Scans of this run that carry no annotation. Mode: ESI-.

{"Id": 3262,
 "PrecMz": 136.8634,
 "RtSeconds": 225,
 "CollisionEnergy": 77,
 "mz": [59.014,83.014,92.977,136.863],
 "ab": [5,6,3,100]}

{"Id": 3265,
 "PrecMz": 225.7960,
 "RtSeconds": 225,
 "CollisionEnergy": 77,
 "mz": [123.902,125.900,127.898,141.122,225.797],
 "ab": [25,100,29,6,20]}

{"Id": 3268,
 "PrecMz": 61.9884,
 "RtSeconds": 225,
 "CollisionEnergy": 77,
 "mz": [45.994,61.988],
 "ab": [7,100]}

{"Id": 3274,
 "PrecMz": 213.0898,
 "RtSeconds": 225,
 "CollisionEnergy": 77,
 "mz": [50.736,64.287,64.802,99.719,109.154,114.937,123.903,126.842,130.184],
 "ab": [25,21,24,24,26,100,37,25,25]}

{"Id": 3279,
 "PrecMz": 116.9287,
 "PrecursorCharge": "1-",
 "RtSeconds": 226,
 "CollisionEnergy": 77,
 "mz": [59.014,73.030,99.926,116.929],
 "ab": [4,4,38,100]}

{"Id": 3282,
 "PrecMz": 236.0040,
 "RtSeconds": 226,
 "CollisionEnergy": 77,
 "mz": [61.028,61.989,109.091,151.026,177.092],
 "ab": [9,10,11,100,8]}

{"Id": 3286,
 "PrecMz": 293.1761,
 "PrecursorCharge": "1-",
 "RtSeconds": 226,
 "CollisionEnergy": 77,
 "mz": [59.083,65.883,68.886,71.014,78.022,101.126,183.932,192.116,220.147,221.155,221.183,236.076,236.106,293.178],
 "ab": [3,3,3,5,3,3,3,8,47,100,5,2,54,4]}

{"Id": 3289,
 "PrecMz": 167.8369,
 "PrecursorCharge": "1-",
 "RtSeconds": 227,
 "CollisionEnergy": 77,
 "mz": [40.217,66.128,132.868],
 "ab": [7,8,100]}

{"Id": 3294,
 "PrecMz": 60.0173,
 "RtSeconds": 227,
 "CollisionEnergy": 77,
 "mz": [60.017],
 "ab": [100]}

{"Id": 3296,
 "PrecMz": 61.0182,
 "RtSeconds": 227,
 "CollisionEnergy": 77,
 "mz": [48.939,61.018],
 "ab": [1,100]}

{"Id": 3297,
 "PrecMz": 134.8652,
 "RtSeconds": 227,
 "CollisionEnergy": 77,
 "mz": [99.926,134.866],
 "ab": [2,100]}

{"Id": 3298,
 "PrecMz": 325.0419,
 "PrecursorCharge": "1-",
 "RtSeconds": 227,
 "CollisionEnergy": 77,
 "mz": [65.999,108.021,151.026,183.012],
 "ab": [3,7,100,3]}

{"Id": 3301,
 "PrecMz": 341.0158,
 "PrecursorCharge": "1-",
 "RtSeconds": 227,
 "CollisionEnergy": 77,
 "mz": [79.923,80.104,92.886,151.027],
 "ab": [6,4,6,100]}

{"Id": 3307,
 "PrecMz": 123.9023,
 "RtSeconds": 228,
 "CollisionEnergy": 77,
 "mz": [41.015,82.030,82.041,123.902],
 "ab": [14,7,8,100]}

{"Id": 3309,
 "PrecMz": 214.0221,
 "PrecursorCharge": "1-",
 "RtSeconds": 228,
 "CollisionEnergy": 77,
 "mz": [50.821,68.808,69.863,98.627,124.283,141.808,154.533],
 "ab": [80,100,96,88,75,80,80]}

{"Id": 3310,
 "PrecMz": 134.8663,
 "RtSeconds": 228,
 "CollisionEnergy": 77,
 "mz": [43.917,75.068,92.016,99.926,134.866],
 "ab": [1,1,1,2,100]}

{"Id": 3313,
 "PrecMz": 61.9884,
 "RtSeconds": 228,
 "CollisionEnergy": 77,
 "mz": [45.994,61.988],
 "ab": [9,100]}

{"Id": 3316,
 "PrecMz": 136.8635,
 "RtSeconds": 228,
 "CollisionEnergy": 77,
 "mz": [59.014,68.084,80.965,92.977,99.926,105.008,136.863],
 "ab": [5,2,3,4,3,2,100]}

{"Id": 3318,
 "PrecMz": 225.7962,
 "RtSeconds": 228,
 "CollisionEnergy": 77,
 "mz": [79.070,84.095,123.902,125.900,127.898,225.797],
 "ab": [7,6,29,100,22,17]}

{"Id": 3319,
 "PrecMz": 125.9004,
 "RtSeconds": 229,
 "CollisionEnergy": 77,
 "mz": [54.894,125.900],
 "ab": [3,100]}

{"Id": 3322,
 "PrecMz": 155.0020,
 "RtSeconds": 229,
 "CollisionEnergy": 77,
 "mz": [40.203,40.306,41.571,51.819,52.448,57.370,66.010,111.592,131.571,148.752],
 "ab": [52,58,61,50,62,59,100,56,57,56]}

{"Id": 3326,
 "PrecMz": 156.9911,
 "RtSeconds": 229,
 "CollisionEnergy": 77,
 "mz": [59.014,66.011,130.042],
 "ab": [100,11,39]}

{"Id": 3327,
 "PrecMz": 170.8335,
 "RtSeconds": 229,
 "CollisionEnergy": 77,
 "mz": [65.015,85.113,97.892,144.056,170.834],
 "ab": [54,51,49,71,100]}

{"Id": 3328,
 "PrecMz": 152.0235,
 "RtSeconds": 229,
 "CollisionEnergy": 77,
 "mz": [41.999,42.996,43.002,53.922,65.998,67.002,95.130,108.021,109.025],
 "ab": [65,10,23,8,11,7,11,32,100]}

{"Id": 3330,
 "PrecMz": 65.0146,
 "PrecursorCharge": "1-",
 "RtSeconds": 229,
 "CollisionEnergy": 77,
 "mz": [64.007,65.015],
 "ab": [2,100]}

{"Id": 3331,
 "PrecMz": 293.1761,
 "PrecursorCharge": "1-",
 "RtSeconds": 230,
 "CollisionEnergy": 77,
 "mz": [71.014,173.922,192.116,220.147,221.155,236.105,274.882,293.180],
 "ab": [6,3,6,58,100,60,4,4]}

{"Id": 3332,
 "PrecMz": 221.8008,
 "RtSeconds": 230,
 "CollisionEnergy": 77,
 "mz": [52.695,108.526,123.902,181.468,189.368,221.801],
 "ab": [3,4,100,3,4,12]}

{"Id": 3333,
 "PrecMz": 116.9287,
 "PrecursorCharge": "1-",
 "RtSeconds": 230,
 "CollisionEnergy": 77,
 "mz": [50.002,59.014,99.926,116.929],
 "ab": [3,6,32,100]}

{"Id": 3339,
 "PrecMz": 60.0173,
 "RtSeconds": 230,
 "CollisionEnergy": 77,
 "mz": [59.986,60.017],
 "ab": [1,100]}

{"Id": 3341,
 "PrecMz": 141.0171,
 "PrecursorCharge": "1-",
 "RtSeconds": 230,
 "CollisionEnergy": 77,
 "mz": [59.014],
 "ab": [100]}

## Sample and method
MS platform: Thermo Orbitrap Exploris 240
Preparation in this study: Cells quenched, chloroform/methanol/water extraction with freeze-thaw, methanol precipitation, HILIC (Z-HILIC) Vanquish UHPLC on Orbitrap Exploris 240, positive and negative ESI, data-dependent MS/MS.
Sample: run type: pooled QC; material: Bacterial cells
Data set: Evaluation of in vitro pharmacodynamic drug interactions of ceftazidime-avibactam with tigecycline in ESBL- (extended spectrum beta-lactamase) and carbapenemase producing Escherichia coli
